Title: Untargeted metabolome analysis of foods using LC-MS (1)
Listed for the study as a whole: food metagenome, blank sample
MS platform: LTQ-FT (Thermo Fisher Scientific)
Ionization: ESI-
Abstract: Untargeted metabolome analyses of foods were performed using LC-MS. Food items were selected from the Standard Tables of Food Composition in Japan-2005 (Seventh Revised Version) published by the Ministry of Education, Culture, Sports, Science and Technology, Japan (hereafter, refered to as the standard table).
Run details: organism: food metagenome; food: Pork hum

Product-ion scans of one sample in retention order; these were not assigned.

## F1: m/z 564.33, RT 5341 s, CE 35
| m/z | rel. int. |
| :-: | :-: |
| 504.45 | 11 |
| 505.55 | 26 |
| 506.36 | 100 |

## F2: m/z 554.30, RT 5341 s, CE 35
| m/z | rel. int. |
| :-: | :-: |
| 504.34 | 100 |
| 505.36 | 42 |
| 506.39 | 19 |

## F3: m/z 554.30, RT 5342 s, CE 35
| m/z | rel. int. |
| :-: | :-: |
| 277.24 | 2 |
| 329.35 | 5 |
| 504.34 | 79 |
| 505.35 | 100 |

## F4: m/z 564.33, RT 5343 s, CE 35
| m/z | rel. int. |
| :-: | :-: |
| 504.37 | 100 |
| 505.43 | 25 |

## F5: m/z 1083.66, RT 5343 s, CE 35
| m/z | rel. int. |
| :-: | :-: |
| 448.79 | 100 |
| 504.28 | 23 |
| 598.46 | 33 |
| 695.96 | 95 |
| 921.62 | 26 |
| 1039.63 | 33 |

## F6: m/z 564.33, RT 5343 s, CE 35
| m/z | rel. int. |
| :-: | :-: |
| 504.40 | 10 |
| 505.53 | 26 |
| 506.38 | 100 |

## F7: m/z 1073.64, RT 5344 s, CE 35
| m/z | rel. int. |
| :-: | :-: |
| 496.31 | 91 |
| 504.33 | 98 |
| 555.35 | 18 |
| 637.77 | 30 |
| 912.50 | 17 |
| 1015.65 | 78 |
| 1027.00 | 100 |

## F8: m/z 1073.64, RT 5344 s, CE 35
| m/z | rel. int. |
| :-: | :-: |
| 329.36 | 29 |
| 554.56 | 56 |
| 556.38 | 33 |
| 727.73 | 16 |
| 806.41 | 100 |
| 911.59 | 49 |
| 1015.91 | 14 |
| 1016.96 | 8 |

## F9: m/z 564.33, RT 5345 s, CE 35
| m/z | rel. int. |
| :-: | :-: |
| 504.41 | 100 |
| 505.33 | 17 |

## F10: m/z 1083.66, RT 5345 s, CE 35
| m/z | rel. int. |
| :-: | :-: |
| 403.35 | 32 |
| 545.76 | 44 |
| 564.20 | 42 |
| 733.87 | 16 |
| 786.61 | 32 |
| 850.23 | 53 |
| 903.50 | 37 |
| 1064.63 | 100 |
| 1065.72 | 27 |

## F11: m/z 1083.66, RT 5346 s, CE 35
| m/z | rel. int. |
| :-: | :-: |
| 407.47 | 37 |
| 559.35 | 17 |
| 564.35 | 100 |
| 903.68 | 45 |
| 1024.66 | 27 |
| 1065.74 | 99 |

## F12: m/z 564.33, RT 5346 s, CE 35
| m/z | rel. int. |
| :-: | :-: |
| 504.43 | 9 |
| 505.47 | 33 |
| 506.38 | 100 |

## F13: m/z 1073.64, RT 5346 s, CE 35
| m/z | rel. int. |
| :-: | :-: |
| 816.37 | 100 |
| 955.04 | 60 |
| 1057.39 | 40 |

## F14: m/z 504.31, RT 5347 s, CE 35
| m/z | rel. int. |
| :-: | :-: |
| 224.12 | 2 |
| 279.25 | 100 |

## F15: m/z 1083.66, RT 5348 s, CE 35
| m/z | rel. int. |
| :-: | :-: |
| 504.39 | 75 |
| 798.82 | 23 |
| 1066.74 | 100 |

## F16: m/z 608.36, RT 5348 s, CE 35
| m/z | rel. int. |
| :-: | :-: |
| 279.09 | 2 |
| 504.34 | 100 |

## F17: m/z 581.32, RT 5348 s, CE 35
| m/z | rel. int. |
| :-: | :-: |
| 256.05 | 4 |
| 279.37 | 4 |
| 324.31 | 6 |
| 359.18 | 3 |
| 415.37 | 5 |
| 433.47 | 6 |
| 485.49 | 3 |
| 497.56 | 4 |
| 501.45 | 5 |
| 504.48 | 100 |
| 520.68 | 5 |
| 533.56 | 4 |
| 537.16 | 6 |
| 563.46 | 7 |

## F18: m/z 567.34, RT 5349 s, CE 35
| m/z | rel. int. |
| :-: | :-: |
| 504.30 | 9 |
| 505.46 | 29 |
| 506.41 | 100 |
| 507.38 | 95 |
| 509.49 | 3 |

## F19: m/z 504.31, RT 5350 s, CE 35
| m/z | rel. int. |
| :-: | :-: |
| 279.24 | 100 |

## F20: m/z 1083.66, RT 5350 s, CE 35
| m/z | rel. int. |
| :-: | :-: |
| 409.27 | 52 |
| 504.56 | 100 |
| 689.09 | 51 |
| 798.84 | 27 |
| 1066.78 | 57 |

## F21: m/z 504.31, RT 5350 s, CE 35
| m/z | rel. int. |
| :-: | :-: |
| 224.17 | 3 |
| 242.09 | 2 |
| 279.30 | 100 |
| 280.27 | 37 |

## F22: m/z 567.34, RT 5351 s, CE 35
| m/z | rel. int. |
| :-: | :-: |
| 504.42 | 9 |
| 505.44 | 25 |
| 506.41 | 100 |
| 507.41 | 92 |

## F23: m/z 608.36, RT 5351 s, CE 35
| m/z | rel. int. |
| :-: | :-: |
| 279.30 | 4 |
| 504.34 | 100 |
| 564.42 | 4 |

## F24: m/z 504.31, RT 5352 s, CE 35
| m/z | rel. int. |
| :-: | :-: |
| 224.12 | 3 |
| 279.29 | 100 |

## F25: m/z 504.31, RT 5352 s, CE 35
| m/z | rel. int. |
| :-: | :-: |
| 224.17 | 2 |
| 242.15 | 2 |
| 279.26 | 100 |
| 280.25 | 32 |

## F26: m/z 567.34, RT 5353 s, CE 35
| m/z | rel. int. |
| :-: | :-: |
| 504.33 | 6 |
| 505.48 | 20 |
| 506.42 | 100 |
| 507.41 | 50 |

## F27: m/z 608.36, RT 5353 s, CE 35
| m/z | rel. int. |
| :-: | :-: |
| 279.27 | 4 |
| 504.42 | 100 |

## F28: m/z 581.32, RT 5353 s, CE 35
| m/z | rel. int. |
| :-: | :-: |
| 240.91 | 6 |
| 323.23 | 5 |
| 324.31 | 3 |
| 359.10 | 5 |
| 409.56 | 4 |
| 415.39 | 10 |
| 504.39 | 100 |
| 508.42 | 5 |
| 527.61 | 5 |
| 528.48 | 14 |
| 530.20 | 13 |
| 537.23 | 16 |
| 563.52 | 4 |
| 564.75 | 4 |

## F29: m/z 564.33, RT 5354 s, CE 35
| m/z | rel. int. |
| :-: | :-: |
| 504.38 | 100 |

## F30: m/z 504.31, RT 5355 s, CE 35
| m/z | rel. int. |
| :-: | :-: |
| 224.13 | 3 |
| 279.27 | 100 |
| 280.26 | 22 |

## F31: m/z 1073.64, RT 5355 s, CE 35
| m/z | rel. int. |
| :-: | :-: |
| 554.39 | 100 |
| 748.36 | 55 |
| 779.51 | 28 |
| 949.27 | 41 |
| 980.99 | 45 |

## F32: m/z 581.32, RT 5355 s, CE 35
| m/z | rel. int. |
| :-: | :-: |
| 256.37 | 9 |
| 279.17 | 9 |
| 295.18 | 6 |
| 322.38 | 6 |
| 324.29 | 7 |
| 328.06 | 7 |
| 371.01 | 10 |
| 433.57 | 10 |
| 504.45 | 100 |
| 529.48 | 7 |
| 530.68 | 9 |
| 537.47 | 5 |
| 543.22 | 6 |
| 563.37 | 8 |

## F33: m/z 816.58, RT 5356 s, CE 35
| m/z | rel. int. |
| :-: | :-: |
| 279.36 | 30 |
| 295.37 | 4 |
| 296.81 | 4 |
| 297.41 | 43 |
| 504.39 | 100 |
| 505.47 | 4 |
| 757.18 | 3 |
| 798.09 | 2 |

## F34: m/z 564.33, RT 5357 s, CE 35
| m/z | rel. int. |
| :-: | :-: |
| 504.38 | 100 |

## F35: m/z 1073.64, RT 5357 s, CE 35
| m/z | rel. int. |
| :-: | :-: |
| 477.70 | 27 |
| 504.48 | 100 |
| 1010.73 | 22 |
| 1027.41 | 69 |

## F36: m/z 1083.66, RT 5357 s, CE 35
| m/z | rel. int. |
| :-: | :-: |
| 333.34 | 67 |
| 565.23 | 61 |
| 790.54 | 43 |
| 895.13 | 100 |
| 923.81 | 68 |
| 1024.72 | 98 |
| 1034.95 | 49 |

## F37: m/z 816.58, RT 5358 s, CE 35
| m/z | rel. int. |
| :-: | :-: |
| 279.27 | 20 |
| 295.37 | 3 |
| 297.28 | 52 |
| 504.37 | 100 |
| 505.35 | 5 |
| 757.41 | 3 |

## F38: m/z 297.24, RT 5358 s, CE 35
| m/z | rel. int. |
| :-: | :-: |
| 193.18 | 5 |
| 197.19 | 7 |
| 209.17 | 9 |
| 211.13 | 9 |
| 223.10 | 5 |
| 225.28 | 4 |
| 235.23 | 6 |
| 237.27 | 20 |
| 251.32 | 20 |
| 253.36 | 34 |
| 277.14 | 6 |
| 278.29 | 11 |
| 279.29 | 100 |
| 280.63 | 4 |

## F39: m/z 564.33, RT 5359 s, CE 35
| m/z | rel. int. |
| :-: | :-: |
| 504.37 | 100 |

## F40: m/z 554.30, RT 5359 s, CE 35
| m/z | rel. int. |
| :-: | :-: |
| 504.44 | 100 |

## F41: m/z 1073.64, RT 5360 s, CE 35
| m/z | rel. int. |
| :-: | :-: |
| 553.56 | 8 |
| 554.50 | 10 |
| 892.75 | 14 |
| 1038.24 | 100 |

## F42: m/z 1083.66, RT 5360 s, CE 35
| m/z | rel. int. |
| :-: | :-: |
| 461.42 | 52 |
| 619.48 | 100 |
| 755.58 | 75 |
| 774.02 | 45 |
| 905.79 | 73 |
| 911.75 | 91 |
| 1046.04 | 33 |

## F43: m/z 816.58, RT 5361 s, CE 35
| m/z | rel. int. |
| :-: | :-: |
| 279.37 | 13 |
| 297.29 | 45 |
| 504.43 | 100 |
| 505.37 | 5 |

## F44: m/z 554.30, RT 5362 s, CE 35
| m/z | rel. int. |
| :-: | :-: |
| 504.39 | 100 |

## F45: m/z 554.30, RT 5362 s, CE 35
| m/z | rel. int. |
| :-: | :-: |
| 504.40 | 100 |
| 505.36 | 57 |
| 506.49 | 13 |

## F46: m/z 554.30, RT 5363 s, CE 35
| m/z | rel. int. |
| :-: | :-: |
| 504.36 | 100 |
| 505.46 | 43 |

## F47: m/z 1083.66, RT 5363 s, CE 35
| m/z | rel. int. |
| :-: | :-: |
| 414.56 | 31 |
| 425.46 | 20 |
| 504.38 | 21 |
| 722.11 | 51 |
| 750.69 | 22 |
| 755.56 | 100 |
| 773.65 | 26 |
| 833.60 | 19 |
| 896.81 | 17 |
| 936.01 | 50 |
| 943.54 | 54 |
| 967.29 | 89 |
| 1009.58 | 51 |
| 1011.95 | 57 |

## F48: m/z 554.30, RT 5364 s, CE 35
| m/z | rel. int. |
| :-: | :-: |
| 504.36 | 100 |

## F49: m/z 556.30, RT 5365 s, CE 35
| m/z | rel. int. |
| :-: | :-: |
| 504.39 | 100 |
| 505.34 | 67 |
| 506.49 | 17 |

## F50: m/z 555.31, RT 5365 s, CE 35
| m/z | rel. int. |
| :-: | :-: |
| 504.40 | 100 |
| 505.39 | 71 |

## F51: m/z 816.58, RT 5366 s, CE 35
| m/z | rel. int. |
| :-: | :-: |
| 279.27 | 19 |
| 280.41 | 8 |
| 295.26 | 2 |
| 297.26 | 43 |
| 298.43 | 17 |
| 504.34 | 100 |
| 505.38 | 35 |
| 741.72 | 3 |
| 758.56 | 7 |

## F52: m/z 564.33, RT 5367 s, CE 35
| m/z | rel. int. |
| :-: | :-: |
| 504.39 | 100 |
| 505.32 | 9 |

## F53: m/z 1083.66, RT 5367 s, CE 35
| m/z | rel. int. |
| :-: | :-: |
| 465.06 | 26 |
| 741.96 | 12 |
| 750.39 | 85 |
| 751.51 | 37 |
| 753.53 | 12 |
| 762.75 | 41 |
| 886.64 | 28 |
| 945.86 | 53 |
| 1065.45 | 100 |

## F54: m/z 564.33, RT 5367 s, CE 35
| m/z | rel. int. |
| :-: | :-: |
| 504.39 | 13 |
| 505.38 | 47 |
| 506.37 | 100 |

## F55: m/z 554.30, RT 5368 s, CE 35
| m/z | rel. int. |
| :-: | :-: |
| 504.36 | 100 |
| 505.33 | 57 |
| 506.45 | 17 |

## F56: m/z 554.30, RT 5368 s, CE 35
| m/z | rel. int. |
| :-: | :-: |
| 504.37 | 100 |
| 505.36 | 64 |

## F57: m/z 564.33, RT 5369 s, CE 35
| m/z | rel. int. |
| :-: | :-: |
| 504.36 | 100 |
| 505.32 | 15 |

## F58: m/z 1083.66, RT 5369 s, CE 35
| m/z | rel. int. |
| :-: | :-: |
| 867.39 | 20 |
| 1010.92 | 100 |
| 1023.48 | 33 |
| 1051.52 | 8 |
| 1062.88 | 91 |

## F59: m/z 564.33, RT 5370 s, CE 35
| m/z | rel. int. |
| :-: | :-: |
| 504.43 | 10 |
| 505.39 | 57 |
| 506.37 | 100 |

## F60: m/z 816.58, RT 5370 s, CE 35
| m/z | rel. int. |
| :-: | :-: |
| 279.35 | 26 |
| 280.31 | 4 |
| 297.38 | 59 |
| 298.37 | 18 |
| 455.20 | 3 |
| 504.35 | 100 |
| 505.35 | 39 |
| 756.03 | 3 |
| 796.97 | 2 |

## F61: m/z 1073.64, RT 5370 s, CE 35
| m/z | rel. int. |
| :-: | :-: |
| 329.16 | 18 |
| 553.98 | 10 |
| 776.60 | 8 |
| 880.93 | 31 |
| 1003.30 | 10 |
| 1015.49 | 100 |

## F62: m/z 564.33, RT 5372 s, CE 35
| m/z | rel. int. |
| :-: | :-: |
| 504.38 | 100 |
| 505.38 | 13 |

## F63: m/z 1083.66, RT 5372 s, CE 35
| m/z | rel. int. |
| :-: | :-: |
| 512.94 | 83 |
| 752.54 | 99 |
| 770.65 | 23 |
| 842.41 | 58 |
| 1016.73 | 40 |
| 1026.29 | 100 |

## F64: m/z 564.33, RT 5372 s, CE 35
| m/z | rel. int. |
| :-: | :-: |
| 504.53 | 21 |
| 505.38 | 84 |
| 506.38 | 100 |

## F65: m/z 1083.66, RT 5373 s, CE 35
| m/z | rel. int. |
| :-: | :-: |
| 434.84 | 45 |
| 967.66 | 88 |
| 1004.93 | 72 |
| 1044.04 | 100 |
| 1066.68 | 37 |

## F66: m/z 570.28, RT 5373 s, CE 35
| m/z | rel. int. |
| :-: | :-: |
| 253.27 | 5 |
| 315.12 | 5 |
| 389.33 | 4 |
| 465.49 | 4 |
| 483.29 | 100 |
| 524.14 | 2 |
| 526.53 | 2 |
| 534.26 | 3 |

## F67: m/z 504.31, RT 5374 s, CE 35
| m/z | rel. int. |
| :-: | :-: |
| 224.04 | 2 |
| 279.25 | 100 |
| 307.38 | 11 |

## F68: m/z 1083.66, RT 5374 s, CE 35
| m/z | rel. int. |
| :-: | :-: |
| 486.33 | 16 |
| 790.90 | 23 |
| 968.67 | 17 |
| 1062.03 | 100 |

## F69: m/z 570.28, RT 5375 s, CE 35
| m/z | rel. int. |
| :-: | :-: |
| 241.05 | 2 |
| 253.33 | 4 |
| 315.11 | 3 |
| 389.51 | 3 |
| 483.35 | 100 |
| 525.38 | 2 |
| 534.05 | 5 |

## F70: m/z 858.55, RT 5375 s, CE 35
| m/z | rel. int. |
| :-: | :-: |
| 798.49 | 100 |

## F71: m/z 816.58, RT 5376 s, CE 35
| m/z | rel. int. |
| :-: | :-: |
| 279.27 | 31 |
| 297.39 | 38 |
| 298.31 | 12 |
| 504.38 | 100 |
| 505.35 | 22 |
| 757.64 | 4 |

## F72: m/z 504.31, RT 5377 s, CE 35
| m/z | rel. int. |
| :-: | :-: |
| 224.12 | 3 |
| 279.26 | 100 |
| 307.41 | 12 |

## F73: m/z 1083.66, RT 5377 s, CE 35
| m/z | rel. int. |
| :-: | :-: |
| 531.59 | 17 |
| 760.55 | 26 |
| 787.17 | 100 |
| 789.13 | 40 |
| 813.52 | 60 |
| 853.08 | 35 |
| 1022.12 | 98 |
| 1025.47 | 25 |

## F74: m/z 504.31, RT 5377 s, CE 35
| m/z | rel. int. |
| :-: | :-: |
| 224.16 | 2 |
| 279.29 | 100 |
| 280.27 | 29 |
| 307.31 | 10 |
| 308.28 | 4 |

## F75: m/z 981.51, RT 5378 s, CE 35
| m/z | rel. int. |
| :-: | :-: |
| 462.33 | 2 |
| 746.44 | 5 |
| 851.55 | 13 |
| 893.28 | 100 |
| 923.44 | 3 |
| 935.34 | 23 |

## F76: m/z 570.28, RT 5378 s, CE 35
| m/z | rel. int. |
| :-: | :-: |
| 241.01 | 2 |
| 253.21 | 3 |
| 315.14 | 3 |
| 465.32 | 3 |
| 483.30 | 100 |
| 509.70 | 3 |
| 524.12 | 3 |
| 534.37 | 4 |

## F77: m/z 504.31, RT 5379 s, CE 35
| m/z | rel. int. |
| :-: | :-: |
| 224.18 | 3 |
| 279.24 | 100 |
| 307.40 | 13 |

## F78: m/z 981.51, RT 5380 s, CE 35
| m/z | rel. int. |
| :-: | :-: |
| 460.39 | 2 |
| 851.27 | 12 |
| 893.28 | 100 |
| 935.22 | 25 |

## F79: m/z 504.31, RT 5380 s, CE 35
| m/z | rel. int. |
| :-: | :-: |
| 224.21 | 3 |
| 242.18 | 2 |
| 279.31 | 100 |
| 280.26 | 54 |
| 307.25 | 9 |
| 308.38 | 9 |

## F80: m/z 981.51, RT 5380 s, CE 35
| m/z | rel. int. |
| :-: | :-: |
| 462.47 | 5 |
| 590.55 | 2 |
| 633.97 | 2 |
| 833.69 | 4 |
| 851.32 | 8 |
| 852.49 | 18 |
| 893.32 | 87 |
| 894.31 | 100 |
| 924.76 | 3 |
| 935.53 | 14 |
| 936.32 | 17 |
| 962.55 | 2 |

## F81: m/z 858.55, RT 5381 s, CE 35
| m/z | rel. int. |
| :-: | :-: |
| 795.39 | 2 |
| 798.54 | 100 |

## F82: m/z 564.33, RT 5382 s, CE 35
| m/z | rel. int. |
| :-: | :-: |
| 504.36 | 100 |

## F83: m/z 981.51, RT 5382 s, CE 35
| m/z | rel. int. |
| :-: | :-: |
| 833.23 | 5 |
| 851.50 | 14 |
| 893.38 | 100 |
| 935.23 | 26 |

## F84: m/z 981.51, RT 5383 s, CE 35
| m/z | rel. int. |
| :-: | :-: |
| 462.39 | 3 |
| 792.33 | 4 |
| 815.69 | 2 |
| 834.51 | 3 |
| 852.04 | 27 |
| 893.57 | 60 |
| 894.40 | 100 |
| 935.44 | 9 |
| 936.35 | 14 |

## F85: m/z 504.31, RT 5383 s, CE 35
| m/z | rel. int. |
| :-: | :-: |
| 224.15 | 2 |
| 242.17 | 2 |
| 279.25 | 100 |
| 280.25 | 32 |
| 307.30 | 13 |
| 308.32 | 6 |

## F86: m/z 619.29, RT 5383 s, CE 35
| m/z | rel. int. |
| :-: | :-: |
| 223.14 | 26 |
| 241.04 | 26 |
| 259.15 | 6 |
| 303.32 | 100 |
| 315.11 | 94 |
| 333.07 | 39 |
| 375.23 | 6 |
| 439.51 | 16 |
| 503.50 | 7 |
| 519.57 | 9 |
| 565.61 | 6 |
| 573.36 | 12 |
| 581.37 | 9 |
| 601.56 | 23 |

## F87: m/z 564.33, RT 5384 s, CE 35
| m/z | rel. int. |
| :-: | :-: |
| 504.31 | 100 |

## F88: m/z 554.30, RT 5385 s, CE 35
| m/z | rel. int. |
| :-: | :-: |
| 504.36 | 100 |

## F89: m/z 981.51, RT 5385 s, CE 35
| m/z | rel. int. |
| :-: | :-: |
| 391.13 | 2 |
| 851.43 | 9 |
| 852.28 | 13 |
| 893.31 | 58 |
| 894.31 | 100 |
| 935.29 | 8 |
| 936.33 | 19 |
| 963.59 | 3 |

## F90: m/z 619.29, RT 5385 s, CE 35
| m/z | rel. int. |
| :-: | :-: |
| 223.11 | 39 |
| 241.04 | 41 |
| 259.33 | 15 |
| 295.35 | 8 |
| 303.25 | 58 |
| 315.20 | 100 |
| 333.34 | 11 |
| 439.43 | 19 |
| 457.49 | 4 |
| 462.29 | 5 |
| 506.63 | 6 |
| 583.13 | 4 |
| 600.46 | 8 |
| 601.37 | 9 |

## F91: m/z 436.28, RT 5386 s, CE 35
| m/z | rel. int. |
| :-: | :-: |
| 140.02 | 7 |
| 153.01 | 3 |
| 196.06 | 100 |
| 239.22 | 26 |
| 375.35 | 77 |
| 377.32 | 8 |
| 392.87 | 3 |
